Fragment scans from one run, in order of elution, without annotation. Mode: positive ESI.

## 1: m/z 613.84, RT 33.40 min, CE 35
**top (50-100%)** 203.31
**mid (5-20%)** 190.54; 543.32

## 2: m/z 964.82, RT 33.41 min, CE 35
**top (50-100%)** 346.46; 957.92
**high (20-50%)** 929.43

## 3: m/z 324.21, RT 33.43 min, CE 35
**top (50-100%)** 268.24

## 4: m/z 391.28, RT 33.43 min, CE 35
**top (50-100%)** 148.99; 261.07; 280.07
**high (20-50%)** 101.09; 167.06; 225.05; 278.62; 375.32; 382.90
**mid (5-20%)** 350.81; 354.99; 374.14

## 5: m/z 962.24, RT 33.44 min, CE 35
**top (50-100%)** 943.53
**high (20-50%)** 886.82

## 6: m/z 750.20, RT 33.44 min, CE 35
**top (50-100%)** 428.70; 695.94

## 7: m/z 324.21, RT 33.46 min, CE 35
**top (50-100%)** 268.17

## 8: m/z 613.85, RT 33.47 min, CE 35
**top (50-100%)** 517.81

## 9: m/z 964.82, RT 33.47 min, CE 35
**top (50-100%)** 776.83

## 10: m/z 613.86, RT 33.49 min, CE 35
**top (50-100%)** 468.35; 563.32
**high (20-50%)** 478.93; 485.33; 524.23; 567.98; 585.81; 594.69; 596.12
**mid (5-20%)** 516.00

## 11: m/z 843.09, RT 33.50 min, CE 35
**top (50-100%)** 816.12; 843.17
**high (20-50%)** 754.25

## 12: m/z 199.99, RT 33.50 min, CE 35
**top (50-100%)** 158.88
**mid (5-20%)** 182.15
**low (0-5%)** 82.86; 97.88

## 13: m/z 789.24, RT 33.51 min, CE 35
**top (50-100%)** 502.80; 692.77
**high (20-50%)** 663.62
**mid (5-20%)** 769.21

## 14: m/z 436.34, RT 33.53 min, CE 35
**top (50-100%)** 390.45; 391.28
**high (20-50%)** 392.26
**mid (5-20%)** 227.11; 278.96; 335.99; 394.70

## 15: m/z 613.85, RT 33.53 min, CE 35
**top (50-100%)** 560.39; 595.39
**high (20-50%)** 284.68
**mid (5-20%)** 222.21

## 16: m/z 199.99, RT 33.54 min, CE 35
**top (50-100%)** 158.90
**low (0-5%)** 96.04

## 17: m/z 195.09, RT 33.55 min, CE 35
**top (50-100%)** 138.03
**high (20-50%)** 88.96
**mid (5-20%)** 107.01; 132.93; 150.98; 153.20; 153.90; 174.48; 177.15
**low (0-5%)** 96.61; 138.74

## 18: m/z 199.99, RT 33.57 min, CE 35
**top (50-100%)** 158.91
**mid (5-20%)** 98.02; 142.16
**low (0-5%)** 107.72; 126.13; 135.83; 176.81

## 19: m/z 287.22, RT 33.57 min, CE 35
**top (50-100%)** 175.27; 268.90; 269.52
**high (20-50%)** 121.13; 125.11; 223.16; 227.31; 245.05
**mid (5-20%)** 110.91; 128.06; 189.21; 201.02; 206.70; 214.79; 251.32

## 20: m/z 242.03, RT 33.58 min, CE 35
**top (50-100%)** 200.95
**high (20-50%)** 210.17; 223.37
**mid (5-20%)** 149.18; 191.12; 193.98; 198.30; 224.16

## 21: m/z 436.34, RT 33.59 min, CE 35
**top (50-100%)** 390.45; 391.24
**high (20-50%)** 316.36; 354.98
**mid (5-20%)** 418.68

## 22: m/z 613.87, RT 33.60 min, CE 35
**top (50-100%)** 428.32; 554.58; 577.86; 595.32
**high (20-50%)** 318.54; 443.37; 597.82

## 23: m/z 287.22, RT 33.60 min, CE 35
**top (50-100%)** 211.35; 224.14
**high (20-50%)** 251.00; 268.97; 281.78
**mid (5-20%)** 116.98; 199.28; 241.18; 287.30

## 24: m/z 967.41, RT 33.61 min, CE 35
**top (50-100%)** 884.62

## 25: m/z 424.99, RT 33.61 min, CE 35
**top (50-100%)** 407.46
**high (20-50%)** 395.36; 408.38
**mid (5-20%)** 197.55; 301.10; 368.22; 379.30; 383.53

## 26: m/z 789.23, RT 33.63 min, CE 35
**top (50-100%)** 743.04; 761.11; 778.83
**high (20-50%)** 451.00; 728.93

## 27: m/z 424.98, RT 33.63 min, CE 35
**top (50-100%)** 361.95
**high (20-50%)** 357.23; 369.70; 406.66
**mid (5-20%)** 235.28; 288.38; 382.93; 384.23; 386.26; 397.05

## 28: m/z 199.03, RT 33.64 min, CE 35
**top (50-100%)** 96.98; 157.94; 181.15
**high (20-50%)** 78.72; 120.98; 135.99; 182.10
**mid (5-20%)** 69.21; 83.07; 84.02; 86.83; 94.80; 139.08; 153.34; 163.13
**low (0-5%)** 73.80; 175.90

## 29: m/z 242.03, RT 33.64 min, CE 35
**top (50-100%)** 200.88
**mid (5-20%)** 152.11; 167.55; 210.60; 218.85; 224.50; 241.81
**low (0-5%)** 183.20

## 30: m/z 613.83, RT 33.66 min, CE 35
**top (50-100%)** 571.87; 596.32
**high (20-50%)** 555.32

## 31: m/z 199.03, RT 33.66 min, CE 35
**top (50-100%)** 158.00; 181.10
**high (20-50%)** 82.97; 96.95; 111.03; 163.15
**mid (5-20%)** 68.96; 73.96; 80.89; 93.01; 100.09; 110.01; 114.05; 117.07; 121.05; 122.22; 139.20; 163.98

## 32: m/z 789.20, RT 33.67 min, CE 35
**top (50-100%)** 742.39
**high (20-50%)** 641.53; 675.65; 703.90; 732.83

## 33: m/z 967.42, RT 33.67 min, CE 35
**top (50-100%)** 835.10; 930.86

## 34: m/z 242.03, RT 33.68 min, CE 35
**top (50-100%)** 200.79; 219.20; 224.07

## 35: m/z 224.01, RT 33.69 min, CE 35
**top (50-100%)** 182.88; 207.09
**mid (5-20%)** 192.48

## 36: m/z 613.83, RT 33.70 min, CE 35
**top (50-100%)** 564.40; 569.08; 595.49
**high (20-50%)** 231.58

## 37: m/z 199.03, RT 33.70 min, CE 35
**top (50-100%)** 83.04; 157.99
**high (20-50%)** 72.05; 84.03; 97.03; 111.02; 121.11; 128.14; 140.15; 163.31; 181.08
**mid (5-20%)** 67.05; 74.13; 93.94; 106.93; 113.96; 123.21; 124.78

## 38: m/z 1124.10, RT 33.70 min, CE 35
**top (50-100%)** 627.84; 776.32
**mid (5-20%)** 738.46

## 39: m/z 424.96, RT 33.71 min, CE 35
**top (50-100%)** 171.66; 303.05; 335.44; 391.45

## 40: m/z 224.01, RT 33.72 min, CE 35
**top (50-100%)** 182.91
**mid (5-20%)** 68.04; 207.01; 214.64
**low (0-5%)** 73.87

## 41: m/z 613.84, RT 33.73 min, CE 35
**top (50-100%)** 343.33; 412.24; 567.53; 571.78; 576.34
**high (20-50%)** 355.22; 405.50; 554.39; 572.83; 579.02; 594.97
**mid (5-20%)** 286.42

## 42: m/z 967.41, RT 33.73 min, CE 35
**top (50-100%)** 949.61
**high (20-50%)** 877.48
**mid (5-20%)** 839.97; 967.48

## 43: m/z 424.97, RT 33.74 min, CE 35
**top (50-100%)** 295.09; 369.03; 389.55
**high (20-50%)** 407.39

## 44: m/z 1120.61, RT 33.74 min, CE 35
**top (50-100%)** 990.01
**high (20-50%)** 492.48; 1076.75

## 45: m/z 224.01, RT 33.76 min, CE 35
**top (50-100%)** 182.95
**high (20-50%)** 207.17
**mid (5-20%)** 200.66; 206.07
**low (0-5%)** 109.94

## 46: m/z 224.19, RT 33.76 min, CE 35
**top (50-100%)** 182.90; 207.08
**mid (5-20%)** 179.32; 200.94; 206.26
**low (0-5%)** 193.28

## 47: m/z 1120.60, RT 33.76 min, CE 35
**top (50-100%)** 326.17; 758.18
**high (20-50%)** 814.76; 990.26; 1025.28

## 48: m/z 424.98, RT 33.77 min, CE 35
**top (50-100%)** 168.05; 340.37; 407.23
**high (20-50%)** 334.58; 368.84

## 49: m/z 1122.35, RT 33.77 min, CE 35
**top (50-100%)** 1122.08
**high (20-50%)** 990.20
**mid (5-20%)** 662.35; 666.28; 678.82; 779.06; 878.06; 879.24; 889.98; 989.49; 991.09; 1052.48; 1092.08
**low (0-5%)** 683.37

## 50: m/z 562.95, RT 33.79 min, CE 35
**top (50-100%)** 288.55; 424.47
**high (20-50%)** 516.75

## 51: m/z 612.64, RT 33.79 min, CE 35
**top (50-100%)** 233.04; 563.72; 595.41
**high (20-50%)** 441.40; 480.21; 567.01

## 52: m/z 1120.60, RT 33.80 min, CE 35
**top (50-100%)** 304.84
**high (20-50%)** 373.72; 540.44; 764.10
**mid (5-20%)** 528.31; 1014.44

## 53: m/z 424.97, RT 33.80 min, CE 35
**top (50-100%)** 311.11; 407.09
**high (20-50%)** 308.70; 396.25; 409.14
**mid (5-20%)** 299.01; 303.48; 309.59; 319.68; 361.60; 365.35; 379.15; 383.92; 393.08; 402.06; 408.26; 415.86; 416.61

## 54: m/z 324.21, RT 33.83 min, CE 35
**top (50-100%)** 268.16

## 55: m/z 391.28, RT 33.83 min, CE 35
**top (50-100%)** 149.04; 150.05; 166.98; 280.12
**high (20-50%)** 167.97; 260.53; 261.43; 278.94; 357.09; 373.99
**mid (5-20%)** 166.29; 168.90; 301.86; 332.79; 346.36; 351.10; 371.95; 375.18

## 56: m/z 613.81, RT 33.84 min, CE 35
**top (50-100%)** 583.34; 595.70; 613.86
**high (20-50%)** 336.21; 342.02; 556.09; 578.09
**mid (5-20%)** 354.62

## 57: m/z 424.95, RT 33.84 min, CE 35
**top (50-100%)** 274.91; 327.16; 379.11; 388.98; 397.81; 422.95
**high (20-50%)** 230.01; 332.20; 353.78; 367.39; 378.25; 407.69
**mid (5-20%)** 364.78

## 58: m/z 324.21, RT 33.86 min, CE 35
**top (50-100%)** 268.18

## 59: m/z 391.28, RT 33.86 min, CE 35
**top (50-100%)** 148.94; 149.97; 279.01; 280.16
**high (20-50%)** 166.93; 383.07
**mid (5-20%)** 167.81; 205.31; 261.16; 261.78; 300.34; 309.95; 336.88; 354.43; 366.71; 373.69; 375.11; 377.71

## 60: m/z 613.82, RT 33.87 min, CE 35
**top (50-100%)** 208.93; 418.75; 523.95; 597.01
**high (20-50%)** 289.26; 382.75; 583.10; 594.91; 600.39

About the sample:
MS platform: LTQ-FT (Thermo Fisher Scientific)
Run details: a blank or control run
Dataset: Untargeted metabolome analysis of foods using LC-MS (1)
